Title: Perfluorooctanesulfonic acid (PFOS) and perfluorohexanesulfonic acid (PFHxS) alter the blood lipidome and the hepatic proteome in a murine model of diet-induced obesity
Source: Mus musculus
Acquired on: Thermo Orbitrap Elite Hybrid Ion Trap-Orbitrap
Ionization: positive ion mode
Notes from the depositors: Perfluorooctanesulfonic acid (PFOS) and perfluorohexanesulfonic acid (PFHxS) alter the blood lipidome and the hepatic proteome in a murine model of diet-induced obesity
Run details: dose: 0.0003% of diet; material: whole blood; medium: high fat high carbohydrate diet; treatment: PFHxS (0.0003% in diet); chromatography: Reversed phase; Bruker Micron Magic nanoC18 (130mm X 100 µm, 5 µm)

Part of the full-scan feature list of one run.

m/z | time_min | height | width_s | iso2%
555.173 | 20.04 | 7.0e2 | 31 | -
597.152 | 20.08 | 6.6e2 | 65 | -
701.847 | 20.08 | 6.5e2 | 86 | -
566.287 | 20.17 | 1.2e3 | 21 | -
476.307 | 20.19 | 1.2e4 | 10 | -
459.280 | 20.19 | 8.1e3 | 12 | -
481.262 | 20.19 | 7.6e3 | 12 | -
667.222 | 20.19 | 9.5e2 | 11 | -
645.240 | 20.19 | 9.3e2 | 18 | -
361.032 | 20.19 | 6.6e2 | 49 | -
640.284 | 20.23 | 1.5e3 | 18 | -
989.797 | 20.23 | 7.0e2 | 18 | -
476.199 | 20.34 | 6.5e2 | 102 | -
600.290 | 20.39 | 7.4e2 | 17 | -
397.183 | 20.44 | 1.4e3 | 234 | -
639.957 | 20.46 | 7.4e2 | 12 | -
403.004 | 20.49 | 7.2e2 | 6 | -
381.022 | 20.51 | 2.5e3 | 17 | -
762.828 | 20.51 | 6.9e2 | 23 | -
803.842 | 20.55 | 9.6e2 | 78 | -
597.152 | 20.62 | 7.0e2 | 27 | -
516.301 | 20.67 | 1.3e3 | 16 | -
752.844 | 20.67 | 1.0e3 | 13 | -
499.275 | 20.69 | 1.5e3 | 16 | -
521.257 | 20.73 | 1.6e3 | 18 | -
399.199 | 20.78 | 6.4e3 | 158 | -
882.802 | 20.78 | 6.9e2 | 53 | -
443.225 | 20.82 | 1.2e3 | 102 | -
580.354 | 20.82 | 8.2e2 | 16 | -
375.127 | 20.82 | 7.2e2 | 21 | -
355.085 | 20.84 | 1.9e3 | 18 | -
606.360 | 20.87 | 6.7e2 | 16 | -
689.266 | 20.90 | 1.1e3 | 16 | -
711.248 | 20.90 | 9.3e2 | 16 | -
525.288 | 20.93 | 9.8e3 | 11 | 8
430.888 | 20.93 | 8.6e3 | 12 | 87
428.891 | 20.93 | 4.4e3 | 12 | -
434.882 | 20.93 | 3.1e3 | 12 | -
706.293 | 20.93 | 8.8e2 | 14 | -
667.284 | 20.93 | 6.9e2 | 15 | -
447.346 | 20.93 | 6.5e2 | 21 | -
684.311 | 20.96 | 2.2e3 | 16 | -
594.852 | 20.96 | 7.2e2 | 39 | -
653.143 | 20.99 | 8.7e2 | 19 | -
367.173 | 21.08 | 9.8e2 | 138 | -
644.316 | 21.08 | 9.6e2 | 15 | -
424.897 | 21.08 | 8.6e2 | 36 | -
923.816 | 21.08 | 7.9e2 | 50 | -
356.073 | 21.11 | 2.2e3 | 101 | -
670.174 | 21.29 | 8.7e2 | 74 | -
689.158 | 21.29 | 8.1e2 | 196 | -
534.312 | 21.29 | 8.0e2 | 10 | -
917.799 | 21.37 | 7.8e2 | 50 | -
543.301 | 21.43 | 3.5e3 | 12 | -
560.328 | 21.43 | 3.0e3 | 15 | -
565.283 | 21.43 | 2.7e3 | 17 | -
453.344 | 21.43 | 9.1e2 | 14 | -
624.380 | 21.43 | 6.9e2 | 11 | -
434.882 | 21.46 | 2.9e3 | 13 | -
452.870 | 21.46 | 2.5e3 | 13 | -
454.867 | 21.46 | 2.2e3 | 12 | -
450.873 | 21.46 | 1.5e3 | 14 | -
456.864 | 21.46 | 9.3e2 | 18 | -
469.329 | 21.46 | 8.3e2 | 14 | -
436.879 | 21.46 | 7.9e2 | 46 | -
797.825 | 21.49 | 6.5e2 | 28 | -
428.891 | 21.56 | 3.8e3 | 26 | -
616.869 | 21.56 | 1.1e3 | 37 | -
431.892 | 21.56 | 1.0e3 | 20 | -
733.293 | 21.56 | 7.9e2 | 9 | -
547.332 | 21.59 | 1.4e4 | 11 | 6
569.314 | 21.59 | 8.7e3 | 13 | -
431.092 | 21.59 | 1.5e3 | 285 | -
752.844 | 21.59 | 1.0e3 | 12 | -
728.337 | 21.59 | 1.0e3 | 16 | -
581.873 | 21.59 | 7.9e2 | 17 | -
803.841 | 21.59 | 7.1e2 | 26 | -
689.834 | 21.59 | 6.9e2 | 21 | -
746.828 | 21.62 | 6.7e2 | 25 | -
496.895 | 21.64 | 6.6e2 | 10 | -
661.850 | 21.68 | 8.7e2 | 22 | -
415.273 | 21.72 | 6.8e2 | 50 | -
499.251 | 21.83 | 9.7e2 | 103 | -
499.313 | 21.86 | 1.5e3 | 11 | -
397.220 | 21.86 | 9.6e2 | 36 | -
360.032 | 21.86 | 8.3e2 | 20 | -
371.315 | 21.90 | 2.0e3 | 77 | -
607.210 | 21.90 | 1.1e3 | 127 | -
578.339 | 21.90 | 9.5e2 | 11 | -
357.073 | 21.97 | 1.0e3 | 30 | -
356.085 | 21.97 | 8.7e2 | 27 | -
409.115 | 21.97 | 6.7e2 | 22 | -
499.275 | 22.02 | 2.3e3 | 13 | -
565.283 | 22.02 | 1.9e3 | 18 | -
394.301 | 22.02 | 1.7e3 | 38 | -
477.231 | 22.02 | 1.3e3 | 13 | -
743.193 | 22.02 | 9.6e2 | 92 | -
597.152 | 22.02 | 6.8e2 | 22 | -
781.442 | 22.02 | 6.8e2 | 21 | -
544.118 | 22.02 | 6.5e2 | 74 | -
604.354 | 22.05 | 5.3e3 | 15 | -
587.327 | 22.05 | 5.2e3 | 15 | -
609.309 | 22.05 | 3.7e3 | 15 | -
413.077 | 22.05 | 2.4e3 | 34 | -
356.073 | 22.05 | 2.3e3 | 31 | -
543.301 | 22.05 | 2.3e3 | 15 | -
521.257 | 22.05 | 2.1e3 | 15 | -
582.103 | 22.05 | 1.1e3 | 32 | -
601.087 | 22.05 | 1.0e3 | 42 | -
417.210 | 22.05 | 9.1e2 | 8 | -
455.249 | 22.05 | 9.0e2 | 10 | -
414.270 | 22.08 | 3.0e3 | 41 | -
624.236 | 22.08 | 9.8e2 | 56 | -
485.043 | 22.08 | 7.1e2 | 17 | -
522.941 | 22.08 | 7.0e2 | 15 | -
393.298 | 22.11 | 6.0e3 | 69 | -
355.085 | 22.11 | 4.1e3 | 29 | -
481.262 | 22.11 | 7.9e2 | 15 | -
359.064 | 22.11 | 7.0e2 | 35 | -
613.341 | 22.14 | 9.5e3 | 11 | 4
425.215 | 22.14 | 2.3e3 | 84 | -
392.288 | 22.14 | 1.2e3 | 86 | -
427.230 | 22.14 | 1.1e3 | 43 | -
432.091 | 22.14 | 1.0e3 | 24 | -
423.199 | 22.14 | 9.5e2 | 26 | -
362.025 | 22.14 | 9.1e2 | 130 | -
617.137 | 22.14 | 8.9e2 | 42 | -
413.215 | 22.14 | 7.7e2 | 44 | -
405.210 | 22.14 | 7.6e2 | 53 | -
369.188 | 22.18 | 1.3e3 | 56 | -
533.191 | 22.18 | 1.2e3 | 200 | -
419.316 | 22.18 | 1.1e3 | 47 | -
376.899 | 22.18 | 1.0e3 | 87 | -
590.945 | 22.18 | 9.0e2 | 26 | -
442.301 | 22.18 | 8.7e2 | 6 | -
382.192 | 22.18 | 7.0e2 | 30 | -
503.306 | 22.18 | 6.9e2 | 15 | -
455.225 | 22.18 | 6.9e2 | 41 | -
381.225 | 22.20 | 5.9e3 | 28 | -
580.105 | 22.20 | 2.8e3 | 610 | -
454.970 | 22.20 | 1.2e3 | 24 | -
353.157 | 22.20 | 7.9e2 | 37 | -
772.363 | 22.20 | 6.6e2 | 7 | -
351.178 | 22.27 | 2.2e3 | 127 | -
413.238 | 22.29 | 1.0e3 | 21 | -
611.356 | 22.29 | 8.7e2 | 19 | -
685.845 | 22.29 | 7.6e2 | 107 | -
469.106 | 22.34 | 7.6e2 | 33 | -
381.022 | 22.34 | 6.8e2 | 29 | -
452.870 | 22.41 | 2.6e3 | 7 | -
454.867 | 22.41 | 2.1e3 | 12 | -
433.889 | 22.41 | 7.7e2 | 14 | -
411.199 | 22.41 | 6.8e2 | 84 | -
427.230 | 22.48 | 9.6e2 | 18 | -
697.362 | 22.52 | 1.1e4 | 15 | 6
565.283 | 22.52 | 2.8e3 | 13 | -
543.301 | 22.52 | 2.7e3 | 15 | -
499.275 | 22.52 | 1.6e3 | 15 | -
509.874 | 22.52 | 1.1e3 | 216 | -
357.167 | 22.52 | 7.0e2 | 13 | -
521.257 | 22.56 | 1.4e3 | 20 | -
648.380 | 22.62 | 4.5e3 | 16 | -
653.336 | 22.62 | 2.1e3 | 20 | -
453.344 | 22.62 | 1.0e3 | 14 | -
709.825 | 22.62 | 7.0e2 | 79 | -
476.199 | 22.62 | 6.8e2 | 121 | -
635.385 | 22.66 | 7.5e3 | 12 | -
657.367 | 22.66 | 4.0e3 | 12 | -
464.150 | 22.66 | 7.3e2 | 22 | -
451.230 | 22.66 | 6.7e2 | 58 | -
503.306 | 22.66 | 6.5e2 | 23 | -
547.332 | 22.71 | 6.8e2 | 11 | -
443.765 | 22.74 | 1.0e3 | 52 | -
351.189 | 22.76 | 1.7e3 | 15 | -
435.251 | 22.76 | 1.5e3 | 27 | -
588.856 | 22.76 | 7.4e2 | 25 | -
430.888 | 22.78 | 1.2e4 | 8 | 92
428.891 | 22.78 | 6.7e3 | 8 | -
434.882 | 22.78 | 5.1e3 | 8 | -
452.870 | 22.78 | 3.5e3 | 8 | -
450.873 | 22.78 | 1.9e3 | 8 | -
436.879 | 22.78 | 1.4e3 | 10 | -
815.214 | 22.94 | 8.1e2 | 26 | -
430.888 | 23.01 | 9.9e3 | 7 | -
428.891 | 23.01 | 4.5e3 | 10 | -
647.158 | 23.01 | 3.2e3 | 12 | -
609.309 | 23.01 | 2.4e3 | 12 | -
454.867 | 23.01 | 2.1e3 | 7 | -
625.176 | 23.01 | 1.6e3 | 12 | -
371.198 | 23.01 | 1.6e3 | 10 | -
632.357 | 23.01 | 6.5e2 | 12 | -
719.406 | 23.04 | 8.4e3 | 12 | 10
741.388 | 23.04 | 5.1e3 | 12 | -
587.327 | 23.04 | 3.1e3 | 13 | -
360.207 | 23.04 | 2.9e3 | 10 | -
371.315 | 23.04 | 2.2e3 | 36 | -
368.720 | 23.04 | 1.9e3 | 10 | -
565.283 | 23.04 | 1.7e3 | 10 | -
382.189 | 23.04 | 1.2e3 | 12 | -
832.821 | 23.04 | 1.1e3 | 180 | -
